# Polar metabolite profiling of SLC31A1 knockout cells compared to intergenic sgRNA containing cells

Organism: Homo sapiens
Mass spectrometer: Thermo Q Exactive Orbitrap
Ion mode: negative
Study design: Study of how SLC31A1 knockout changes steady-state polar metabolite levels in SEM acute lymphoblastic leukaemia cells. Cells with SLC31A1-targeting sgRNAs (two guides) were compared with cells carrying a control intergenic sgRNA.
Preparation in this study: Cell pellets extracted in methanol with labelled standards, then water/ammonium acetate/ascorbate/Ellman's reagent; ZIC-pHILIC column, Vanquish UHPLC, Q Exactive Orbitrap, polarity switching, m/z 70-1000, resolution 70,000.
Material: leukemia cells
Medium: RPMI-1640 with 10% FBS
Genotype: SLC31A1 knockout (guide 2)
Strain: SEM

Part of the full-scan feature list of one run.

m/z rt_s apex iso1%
278.998 329 8.1e5 -
211.025 330 6.7e5 -
396.178 332 7.2e5 -
220.008 332 5.7e5 -
150.002 332 5.6e5 -
95.014 333 3.2e5 -
277.943 334 7.5e5 -
168.046 334 4.7e5 -
258.004 336 6.1e5 -
207.982 336 4.6e5 -
215.987 336 4.4e5 -
135.030 337 1.3e6 -
154.996 337 1.2e6 -
222.982 337 5.6e5 -
244.007 337 4.6e5 -
246.984 337 3.2e5 -
94.996 338 5.2e5 -
213.040 338 5.0e5 -
149.997 338 3.8e5 -
394.743 339 7.3e5 -
80.965 340 7.4e5 -
151.040 340 6.0e5 -
234.969 340 5.8e5 -
88.106 340 4.6e5 -
180.988 340 3.2e5 -
199.991 341 6.0e5 -
169.008 341 3.6e5 -
125.002 341 3.6e5 -
126.986 342 1.4e6 -
394.923 342 1.4e6 -
106.996 342 1.2e6 -
494.889 342 8.8e5 -
169.988 342 4.7e5 -
184.022 342 3.4e5 -
306.845 344 5.2e5 -
136.994 344 5.0e5 -
94.996 344 4.9e5 -
105.019 345 5.5e5 -
395.762 345 4.4e5 -
288.917 345 4.1e5 -
154.003 346 8.5e5 -
427.939 346 6.6e5 -
245.030 346 4.2e5 -
220.179 346 4.0e5 -
147.020 346 3.5e5 -
380.985 347 8.7e5 -
139.005 347 3.3e5 -
214.995 347 3.0e5 -
88.988 348 5.1e5 -
274.000 348 4.8e5 -
153.947 348 4.5e5 -
395.015 351 1.0e6 -
87.996 351 9.3e5 -
177.979 351 3.2e5 -
154.051 351 2.8e5 -
169.008 352 4.2e5 -
182.995 352 2.9e5 -
152.985 353 9.9e5 -
395.188 353 5.8e5 -
174.984 353 3.9e5 -
277.018 354 3.8e5 -
306.839 354 3.1e5 -
153.993 355 1.2e6 -
194.011 355 3.6e5 -
88.108 355 2.9e5 -
139.985 355 2.8e5 -
87.997 356 1.0e6 -
125.994 356 2.8e5 -
233.977 356 2.4e5 -
84.332 357 3.8e5 -
352.981 357 3.4e5 -
626.954 359 7.6e5 -
395.760 360 3.8e5 -
198.041 360 3.3e5 -
88.107 361 4.3e5 -
305.970 361 4.2e5 -
322.979 361 3.0e5 -
165.019 361 2.5e5 -
290.990 361 2.4e5 -
814.922 362 7.1e5 -
184.022 362 2.8e5 -
273.005 362 2.7e5 -
187.042 363 1.3e6 -
201.021 363 2.9e5 -
289.982 363 2.3e5 -
136.994 366 4.0e5 -
472.943 366 3.6e5 -
394.878 366 3.3e5 -
88.108 366 2.8e5 -
199.170 366 2.0e5 -
395.168 367 1.2e6 -
258.090 367 2.8e5 -
380.965 367 2.1e5 -
182.995 368 3.8e5 -
323.982 368 2.0e5 -
828.897 369 3.4e5 -
206.990 369 2.7e5 -
139.998 369 2.1e5 -
426.955 370 4.8e5 -
774.947 370 2.5e5 -
101.061 370 2.2e5 -
394.763 371 9.3e5 -
395.046 371 4.9e5 -
197.990 371 4.8e5 -
396.934 371 3.6e5 -
122.025 371 2.3e5 -
173.009 372 8.3e5 -
288.917 372 3.5e5 -
147.020 372 2.9e5 -
139.994 372 2.2e5 -
153.946 374 2.1e5 -
156.996 375 3.1e5 -
322.980 376 2.7e5 -
286.919 377 7.8e5 -
106.996 378 7.8e5 -
87.996 378 6.9e5 -
381.974 378 1.6e5 -
790.866 379 3.3e5 -
791.018 379 3.0e5 -
815.923 379 1.8e5 -
154.049 379 1.4e5 -
154.058 381 7.8e5 -
203.083 381 3.8e5 -
214.119 381 1.9e5 -
394.751 383 6.5e5 -
197.977 383 3.2e5 -
135.971 384 3.6e5 -
108.003 384 3.1e5 -
136.040 384 1.1e5 -
394.930 385 1.1e6 -
834.905 386 4.5e5 -
148.044 386 2.6e5 -
399.959 386 1.5e5 -
128.035 387 6.5e5 -
394.764 387 4.9e5 -
248.973 389 3.0e5 -
169.098 389 1.8e5 -
198.059 389 1.3e5 -
185.987 389 9.7e4 -
150.990 390 9.7e4 -
134.047 391 8.4e4 -
106.996 392 6.6e5 -
108.003 392 2.8e5 -
395.187 392 1.9e5 -
822.915 392 1.3e5 -
394.923 393 4.1e5 -
835.910 393 2.0e5 -
775.952 393 2.0e5 -
111.009 394 7.0e5 -
197.994 394 4.0e5 -
790.883 394 2.1e5 -
101.061 394 1.9e5 -
641.946 394 1.5e5 -
380.966 394 1.1e5 -
343.967 396 2.0e5 -
292.964 396 1.2e5 -
139.051 396 1.2e5 -
143.071 396 1.2e5 -
198.954 396 1.1e5 -
214.985 396 9.4e4 -
80.965 396 9.1e4 -
576.917 397 2.2e5 -
157.062 397 1.0e5 -
309.993 397 9.9e4 -
129.019 398 6.7e5 -
106.996 398 5.7e5 -
111.009 400 1.1e6 -
135.030 400 9.5e5 -
128.035 400 7.7e5 -
372.958 401 2.4e5 -
260.981 401 2.1e5 -
432.920 401 1.8e5 -
212.002 401 1.1e5 -
154.947 401 1.0e5 -
416.947 403 9.9e5 23
157.123 403 4.5e5 -
606.053 403 1.5e5 -
88.107 403 1.2e5 -
256.236 403 1.1e5 -
179.056 403 9.9e4 -
310.977 403 8.8e4 -
75.009 404 9.7e5 -
394.762 404 4.3e5 -
283.264 404 1.9e5 -
856.890 404 1.2e5 -
139.994 404 1.1e5 -
836.904 404 9.9e4 -
106.996 405 5.5e5 16
258.921 405 1.5e5 -
201.026 406 1.6e5 -
456.940 407 1.9e5 -
99.009 407 1.5e5 -
395.022 407 1.5e5 -
180.988 407 9.3e4 -
568.982 408 5.8e5 29
159.015 408 1.3e5 -
217.083 410 1.7e5 -
163.025 411 1.3e6 9
108.003 411 2.9e5 -
270.101 411 2.3e5 -
190.036 411 1.3e5 -
408.981 411 1.2e5 -
782.950 412 1.3e6 40
539.006 412 5.9e5 -
291.008 412 3.8e5 -
213.040 412 3.6e5 -
133.014 412 3.3e5 -
134.049 412 2.8e5 -
161.046 412 2.4e5 -
804.930 412 2.4e5 -
315.072 412 2.0e5 -
243.051 412 2.0e5 -
776.963 412 1.9e5 -
560.990 412 1.7e5 -
546.941 412 1.3e5 -
94.995 412 8.6e4 -
752.977 413 1.4e6 35
117.019 413 7.2e5 -
91.249 413 5.3e5 -
103.004 413 4.3e5 -
368.982 413 4.0e5 -
153.990 413 3.8e5 -
177.041 413 3.3e5 -
116.035 413 2.3e5 -
207.051 413 2.2e5 -
291.072 413 1.8e5 -
464.916 413 1.7e5 -
129.092 413 1.3e5 -
391.089 413 1.3e5 -
159.030 413 1.2e5 -
148.994 414 1.2e6 -
201.041 414 1.1e6 -
150.002 414 1.1e6 -
167.005 414 1.1e6 -
317.052 414 1.0e6 13
101.024 414 1.0e6 -
377.073 414 9.7e5 -
292.011 414 8.7e5 15
197.031 414 7.4e5 16
122.007 414 7.3e5 -
774.965 414 5.2e5 -
275.058 414 4.8e5 -
108.004 414 4.3e5 -
153.992 414 3.9e5 -
303.053 414 3.8e5 -
301.057 414 3.8e5 -
273.061 414 3.7e5 -
291.053 414 3.7e5 -
198.041 414 3.7e5 -
389.012 414 3.4e5 -
378.988 414 3.0e5 -
85.029 414 3.0e5 -
537.009 414 2.9e5 -
235.046 414 2.7e5 -
305.051 414 2.7e5 -
152.035 414 2.6e5 -
83.014 414 2.6e5 -
171.139 414 2.5e5 -
313.057 414 2.0e5 -
744.990 414 2.0e5 -
215.056 414 1.7e5 -
136.023 414 1.7e5 -
240.012 414 1.6e5 -
187.072 414 1.4e5 -
157.051 414 1.2e5 -
103.040 414 1.2e5 -
114.020 415 8.3e5 -
595.976 415 6.0e5 34
259.046 415 6.0e5 -
386.973 415 5.5e5 -
364.808 415 4.9e5 -
169.051 415 4.8e5 -
287.041 415 4.2e5 -
247.046 415 4.0e5 -
127.004 415 3.9e5 -
331.067 415 3.7e5 -
154.996 415 3.4e5 -
247.063 415 3.2e5 -
763.969 415 3.0e5 -
468.964 415 2.6e5 -
442.968 415 2.6e5 -
221.067 415 2.4e5 -
214.036 415 2.3e5 -
130.015 415 2.0e5 -
299.041 415 1.8e5 -
347.062 415 1.7e5 -
361.078 415 1.6e5 -
311.041 415 1.6e5 -
171.103 415 1.6e5 -
183.030 415 1.5e5 -
251.004 415 1.5e5 -
168.030 415 1.4e5 -
74.025 415 1.3e5 -
233.067 415 1.3e5 -
155.035 415 1.2e5 -
237.062 415 1.1e5 -
329.052 417 1.1e6 13
289.056 417 6.4e5 -
123.015 417 4.6e5 -
121.029 417 3.7e5 -
226.036 417 3.2e5 -
171.030 417 3.1e5 -
155.046 417 2.6e5 -
175.025 417 2.6e5 -
291.036 417 2.4e5 -
73.029 417 2.2e5 -
197.913 417 1.8e5 -
154.003 417 1.8e5 -
142.014 417 1.7e5 -
265.056 417 1.7e5 -
153.946 417 1.6e5 -
303.072 417 1.3e5 -
387.057 417 1.1e5 -
181.014 417 1.1e5 -
124.988 418 4.1e5 -
143.108 418 3.6e5 -
162.041 418 2.8e5 -
80.965 418 2.0e5 -
137.024 418 1.9e5 -
228.013 418 1.2e5 -
127.040 418 1.2e5 -
230.990 418 1.2e5 -
242.982 418 1.1e5 -
199.025 419 7.6e5 -
693.001 419 3.7e5 -
193.035 419 3.5e5 -
394.930 419 3.3e5 -
586.992 419 3.0e5 -
520.963 419 2.4e5 -
215.020 419 2.3e5 -
172.025 419 2.1e5 -
111.045 419 1.4e5 -
185.022 419 1.3e5 -
269.030 419 1.2e5 -
200.018 419 1.1e5 -
233.981 419 1.0e5 -
95.014 419 9.3e4 -
169.098 420 2.1e5 -
410.960 420 1.8e5 -
124.992 420 1.7e5 -
228.051 420 1.7e5 -
217.035 421 6.5e5 -
594.963 421 5.3e5 -
187.025 421 5.1e5 -
277.057 421 4.2e5 -
197.977 421 4.0e5 -
395.170 421 3.3e5 -
115.076 421 1.8e5 -
378.076 421 1.8e5 -
834.904 421 1.5e5 -
205.987 421 1.1e5 -
396.934 421 1.0e5 -
106.996 422 1.0e6 -
381.970 422 4.2e5 -
321.985 422 2.2e5 -
527.007 422 2.2e5 -
124.994 422 2.0e5 -
261.980 422 1.9e5 -
156.030 422 1.6e5 -
196.979 422 1.2e5 -
174.041 423 2.6e5 -
296.476 423 2.3e5 -
243.023 423 1.1e5 -
268.046 423 1.0e5 -
343.967 423 8.7e4 -
205.035 425 7.0e5 -
391.993 425 2.4e5 -
198.063 425 1.7e5 -
262.065 425 1.4e5 -
359.975 425 1.2e5 -
171.066 425 1.1e5 -
243.015 425 8.4e4 -
106.996 426 1.0e6 -
595.955 426 2.9e5 34
363.037 426 1.9e5 -
359.986 426 1.4e5 -
281.249 426 8.9e4 -
189.041 427 1.1e6 8
245.011 427 8.0e5 -
305.032 427 7.1e5 10
158.014 427 5.0e5 -
660.957 427 2.7e5 40
431.064 427 2.5e5 -
522.877 427 2.3e5 -
244.015 427 2.2e5 -
215.838 427 1.6e5 -
132.030 427 1.2e5 -
269.039 427 9.1e4 -
330.015 428 9.2e5 -
359.043 428 4.1e5 -
442.959 428 3.5e5 -
360.971 428 3.3e5 -
288.921 428 3.0e5 -
304.036 428 1.8e5 -
333.027 428 1.7e5 -
167.035 428 1.4e5 -
578.964 428 1.3e5 -
351.978 428 1.2e5 -
316.739 428 1.0e5 -
274.018 428 9.6e4 -
